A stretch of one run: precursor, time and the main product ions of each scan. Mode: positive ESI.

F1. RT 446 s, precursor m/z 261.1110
Vs >60% at m/z 261.108.
M 5-25% at m/z 86.093	86.954	128.969	185.983	192.885	201.038	216.035	218.869	231.050	231.895	232.894	234.005	235.890	238.877	240.880	244.893	245.887.

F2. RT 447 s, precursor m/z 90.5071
Vs >60% at m/z 88.005.
M 5-25% at m/z 84.941	89.003.

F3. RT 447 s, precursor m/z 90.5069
Vs >60% at m/z 88.004	88.116.
S 25-60% at m/z 76.515.

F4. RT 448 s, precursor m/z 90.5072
Vs >60% at m/z 88.002.
S 25-60% at m/z 79.498	88.505.
M 5-25% at m/z 85.021.

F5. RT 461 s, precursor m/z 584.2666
Vs >60% at m/z 299.141.
S 25-60% at m/z 300.145.
M 5-25% at m/z 195.099	210.084	211.124	212.132	223.093	227.120	257.134	271.146	286.134	287.132	301.141	581.352	584.265.
W <5% at m/z 181.095	196.116	299.105.

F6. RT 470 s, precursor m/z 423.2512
Vs >60% at m/z 189.008	359.212	377.219.
S 25-60% at m/z 131.002	157.016	158.996	174.992	181.055	184.982	199.026	215.056	217.043	341.198	361.205	379.214	395.235	397.230	421.215.

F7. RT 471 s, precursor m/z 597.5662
Vs >60% at m/z 597.565.
M 5-25% at m/z 75.028	97.068	117.037	117.071	121.069	131.095	313.292	408.781.
W <5% at m/z 113.048	146.093	239.096	265.252	311.301	327.131	346.298	369.161	373.066.

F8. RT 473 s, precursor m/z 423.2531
Vs >60% at m/z 377.223	395.233.
S 25-60% at m/z 167.040	170.998	174.990	359.216	378.223	379.218	397.233.
M 5-25% at m/z 116.974	118.968	143.000	158.998	183.030	189.009	199.023	201.018	380.214.

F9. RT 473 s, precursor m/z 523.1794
Vs >60% at m/z 521.316.
S 25-60% at m/z 122.972	197.079	341.202	441.131.
M 5-25% at m/z 129.988	140.986	179.971	202.983	221.896	285.943	312.958	314.994	324.927	357.033	451.065	472.118	497.143.

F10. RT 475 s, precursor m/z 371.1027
Vs >60% at m/z 285.009.
S 25-60% at m/z 91.058	267.005	267.255	268.978	331.306	355.071	356.069.
M 5-25% at m/z 77.005	87.057	222.935	249.992	284.813	288.141	295.287	357.078	369.267	369.358.

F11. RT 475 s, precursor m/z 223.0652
Vs >60% at m/z 177.957	191.004	207.040	209.010	213.014	223.064.
S 25-60% at m/z 115.052	120.084	141.937	155.967	159.944	162.968	164.110	164.965	174.975	178.961	180.940	200.974.

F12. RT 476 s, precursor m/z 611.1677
Vs >60% at m/z 223.064	355.071	371.100	429.095	609.359.
S 25-60% at m/z 207.033	209.014	225.046	267.000	283.028	285.011	299.060	356.072	357.072	372.102.
M 5-25% at m/z 149.044	167.055	286.009.

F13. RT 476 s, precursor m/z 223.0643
Vs >60% at m/z 190.998	207.032	223.066.
S 25-60% at m/z 98.961	109.101	113.945	116.971	127.940	137.001	148.078	149.109	168.130	201.969	204.098	206.983	208.034	209.011	209.991.

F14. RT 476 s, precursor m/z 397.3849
Vs >60% at m/z 397.379.
M 5-25% at m/z 79.024	81.067	83.070	95.087	105.070	109.101	115.962	147.117	151.150	161.134	176.968	178.966	201.171	261.262	273.186	333.828	351.842.

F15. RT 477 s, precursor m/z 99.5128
Vs >60% at m/z 97.009.
S 25-60% at m/z 88.004.
M 5-25% at m/z 89.003	90.004	97.994	98.006.
W <5% at m/z 84.945	86.941.

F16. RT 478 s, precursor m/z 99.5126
Vs >60% at m/z 88.005	97.010.
S 25-60% at m/z 89.002.
M 5-25% at m/z 78.024	78.931	79.001	88.026	98.006.

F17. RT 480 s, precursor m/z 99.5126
Vs >60% at m/z 97.010.
S 25-60% at m/z 88.004.
M 5-25% at m/z 78.998	98.008.
W <5% at m/z 79.996	83.997	89.000.

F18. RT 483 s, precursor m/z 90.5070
Vs >60% at m/z 88.008	89.000.

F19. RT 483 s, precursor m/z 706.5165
Vs >60% at m/z 99.080	108.088	117.093	175.138	184.075.
S 25-60% at m/z 87.046	115.074	137.108	157.121	166.129	233.175	365.135	425.320.
M 5-25% at m/z 167.131	190.896	291.217	367.275	483.363.

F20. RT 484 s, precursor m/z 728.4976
Vs >60% at m/z 728.497.
M 5-25% at m/z 117.091.
W <5% at m/z 81.032	90.977	115.075	137.107	199.123	215.183	233.180	243.125	251.194	303.209	309.129	362.870	364.708	563.389	564.373	621.417.

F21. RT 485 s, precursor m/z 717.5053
Vs >60% at m/z 117.092	157.105	233.176	389.256	447.293.
S 25-60% at m/z 81.031	101.097	175.132	186.128	215.143	273.189	331.212	387.226	505.330	506.342	563.379	621.424.
M 5-25% at m/z 234.179.

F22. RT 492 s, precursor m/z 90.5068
Vs >60% at m/z 88.003.
S 25-60% at m/z 88.943.

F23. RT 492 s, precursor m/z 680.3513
Vs >60% at m/z 621.312.
S 25-60% at m/z 223.053	509.190	565.249.
M 5-25% at m/z 141.069	147.018	147.116	175.015	279.103	335.172	337.102	365.136	366.143	510.183	538.523	622.313	643.296	644.304.

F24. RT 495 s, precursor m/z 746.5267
Vs >60% at m/z 81.031	117.091	175.136	186.125	215.142	331.215	389.256	505.342	563.378.
S 25-60% at m/z 87.043	99.080	115.076	157.105	206.137	447.298	621.426	677.442	679.455.

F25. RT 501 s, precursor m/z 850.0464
Vs >60% at m/z 807.999.
S 25-60% at m/z 809.008.
M 5-25% at m/z 81.066	105.035	185.952	212.915	228.907	248.987	299.071	348.988	429.372	675.981	677.029	809.996	850.039.
W <5% at m/z 305.065	453.897	563.970.

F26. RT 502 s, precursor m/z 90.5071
Vs >60% at m/z 78.999.

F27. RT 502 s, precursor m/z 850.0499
Vs >60% at m/z 808.004.
S 25-60% at m/z 808.993.
M 5-25% at m/z 116.037	153.990	155.981	206.012	212.915	232.922	236.961	245.941	319.936	322.907	355.076	472.957	655.984	675.978	789.980	850.051.

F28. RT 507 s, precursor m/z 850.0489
Vs >60% at m/z 808.007.
M 5-25% at m/z 212.918	245.935	274.980	324.918	563.949	583.966	809.001	850.050.
W <5% at m/z 111.115	124.088	134.992	185.949	191.178	247.170	247.931	304.054	501.676.

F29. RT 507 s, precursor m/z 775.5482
Vs >60% at m/z 81.031	117.093	186.124	447.294.
S 25-60% at m/z 87.044	99.079	101.095	157.103	175.135	215.144	273.187	389.250	505.340	563.381	679.467	737.503.
M 5-25% at m/z 233.175	621.414.

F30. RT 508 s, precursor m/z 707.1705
Vs >60% at m/z 707.169.
M 5-25% at m/z 207.034	223.068	225.043	282.055	287.010	356.071	359.025	371.104	373.096	375.232	432.103	445.110	447.118	449.113	705.566.
W <5% at m/z 149.031	705.486.

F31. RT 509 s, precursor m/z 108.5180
Vs >60% at m/z 88.005	106.015.
S 25-60% at m/z 89.004	98.005	100.012.
M 5-25% at m/z 81.031	84.994	91.007	97.011	99.085.

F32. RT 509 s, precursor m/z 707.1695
Vs >60% at m/z 707.166.
M 5-25% at m/z 184.073	195.104	223.066	225.046	227.042	265.021	286.006	287.009	299.066	361.030	365.139	371.105	372.108	373.100	429.084	431.084	705.569.

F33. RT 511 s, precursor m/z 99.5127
Vs >60% at m/z 97.009.
S 25-60% at m/z 79.000	88.004.
M 5-25% at m/z 79.997	93.000.

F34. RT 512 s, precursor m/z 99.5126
Vs >60% at m/z 97.009.
S 25-60% at m/z 88.005.
M 5-25% at m/z 79.000	89.002	98.006.
W <5% at m/z 79.999.

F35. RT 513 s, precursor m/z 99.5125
Vs >60% at m/z 97.010.
S 25-60% at m/z 88.004.
M 5-25% at m/z 78.997	79.999	89.002	98.009.
W <5% at m/z 97.099.

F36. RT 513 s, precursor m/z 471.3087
Vs >60% at m/z 471.306.
M 5-25% at m/z 85.101	89.060	102.950	109.068	115.070	123.118	149.057	158.997	181.121	197.080	203.029	227.185	256.995	309.282	397.285	462.804	469.336.

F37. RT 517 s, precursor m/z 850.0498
Vs >60% at m/z 808.004.
M 5-25% at m/z 165.086	227.928	228.913	229.922	236.963	245.939	246.916	808.997	847.616	850.057.
W <5% at m/z 109.101	225.932	247.258	523.975	675.967	807.921	810.019.

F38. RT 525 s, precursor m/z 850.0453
Vs >60% at m/z 807.998.
M 5-25% at m/z 167.938	212.917	227.928	228.909	245.936	246.921	299.931	300.061	339.940	359.939	431.952	451.955	524.960	583.985	655.987	675.974	809.007.

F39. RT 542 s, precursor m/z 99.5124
Vs >60% at m/z 97.009.
S 25-60% at m/z 88.004	98.006.
M 5-25% at m/z 78.998	89.006.
W <5% at m/z 80.078.

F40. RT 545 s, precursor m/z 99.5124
Vs >60% at m/z 97.009.
S 25-60% at m/z 88.005.
M 5-25% at m/z 84.948	89.004	97.942	98.007.

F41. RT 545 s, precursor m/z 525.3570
Vs >60% at m/z 525.357.
M 5-25% at m/z 95.084	190.902	207.101	226.042	237.121	473.324	522.314	523.303.
W <5% at m/z 191.138	204.867	217.195	223.061	239.165	335.188	411.357	463.327	496.902.

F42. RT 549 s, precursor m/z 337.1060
Vs >60% at m/z 337.106.
M 5-25% at m/z 97.101	105.034	167.005	223.242	260.023	270.887	319.216.
W <5% at m/z 83.047	112.118	128.107	143.071	199.170	206.100	275.126	318.960	335.154	335.213.

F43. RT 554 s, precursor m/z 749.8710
Vs >60% at m/z 117.091.
S 25-60% at m/z 99.079	108.086	175.133.
M 5-25% at m/z 81.031	87.043	115.073	157.122	159.141	166.129	186.123	206.147	215.147	224.171	244.170	273.188	283.260	389.218.

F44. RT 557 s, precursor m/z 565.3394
Vs >60% at m/z 565.336.
M 5-25% at m/z 95.088	97.065	123.042	147.115	189.163	247.254	265.254	282.286	283.267	309.327	310.313	311.318	327.341	337.102	563.463.
W <5% at m/z 267.264	398.276.

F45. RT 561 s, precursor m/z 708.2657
Vs >60% at m/z 667.238.
S 25-60% at m/z 668.239	669.230	708.263.
M 5-25% at m/z 117.089	219.093	227.202	237.072	299.026	317.035	365.137	383.081	651.200	652.211	670.237	671.210	706.147	706.477.

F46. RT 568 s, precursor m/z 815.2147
Vs >60% at m/z 299.064	355.074.
S 25-60% at m/z 239.096	356.070	357.069	359.032.
M 5-25% at m/z 147.066	149.046	167.057	221.083	225.046	281.051	300.065	309.279	373.082	415.048	429.092	813.640.

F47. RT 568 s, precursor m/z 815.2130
Vs >60% at m/z 355.073.
S 25-60% at m/z 149.044	167.054	225.044	239.096	299.060.
M 5-25% at m/z 207.031	221.085	267.001	281.052	283.034	285.010	300.070	356.071	357.068	359.027	415.045	813.652.

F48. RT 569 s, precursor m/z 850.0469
Vs >60% at m/z 808.000.
M 5-25% at m/z 212.916	225.040	227.931	228.911	245.937	285.009	299.063	355.076	675.984	809.001	850.046.
W <5% at m/z 226.046	297.085	299.928	543.960	563.970	583.978.

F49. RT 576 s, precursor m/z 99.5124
Vs >60% at m/z 88.005	97.010.
M 5-25% at m/z 98.009.

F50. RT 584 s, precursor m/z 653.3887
Vs >60% at m/z 653.388.
M 5-25% at m/z 265.271	337.112.
W <5% at m/z 93.071	117.090	118.090	174.994	184.076	191.180	209.063	215.031	264.271	282.276	357.191	537.301	563.383	614.599	650.491.

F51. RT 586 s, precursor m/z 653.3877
Vs >60% at m/z 653.388.
M 5-25% at m/z 155.031	265.271	337.106.
W <5% at m/z 90.053	91.033	139.033	175.131	176.986	207.098	217.037	256.168	284.302	338.105	347.238	357.199	505.359	650.489.

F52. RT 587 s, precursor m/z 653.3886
Vs >60% at m/z 653.391.
S 25-60% at m/z 337.106.
M 5-25% at m/z 87.044	117.094	174.994	185.015	225.064	335.149	338.108	339.180.
W <5% at m/z 123.042	132.978	136.981	162.868	244.176	264.269	337.148	651.510.

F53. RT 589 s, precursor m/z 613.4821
Vs >60% at m/z 411.363.
S 25-60% at m/z 610.372.
M 5-25% at m/z 81.071	109.103	133.104	145.101	412.367	413.375	611.369.
W <5% at m/z 85.100	107.050	113.055	123.041	223.083	260.155	267.221	283.254	524.048.

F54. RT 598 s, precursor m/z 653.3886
Vs >60% at m/z 653.389.
M 5-25% at m/z 97.104	117.090	337.107.
W <5% at m/z 87.044	137.111	157.103	244.162	254.027	291.219	308.108	338.109	375.162	622.419	649.784	650.495	650.671	651.447.

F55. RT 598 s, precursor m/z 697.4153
Vs >60% at m/z 697.417.
M 5-25% at m/z 190.903	233.200	385.189	662.598	694.718	695.537.
W <5% at m/z 79.065	104.071	107.087	187.143	196.068	221.116	245.003	358.158	367.335	451.208	559.519.

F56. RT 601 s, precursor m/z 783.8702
Vs >60% at m/z 783.870.
W <5% at m/z 229.137	271.155	305.871	316.181	343.780	438.788	457.863	467.331	561.381	616.528	617.529	703.976	737.430	737.472	772.205	780.497	781.543.

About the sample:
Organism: Homo sapiens
Mass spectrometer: maXis
Sample: clinical group: rotavirus vaccine responder; recent antibiotic use: <1 month; extract: ethanol extraction; material: stool
Project: CMI - UVA Fecal Metabolomics 10.11.2018
Accession: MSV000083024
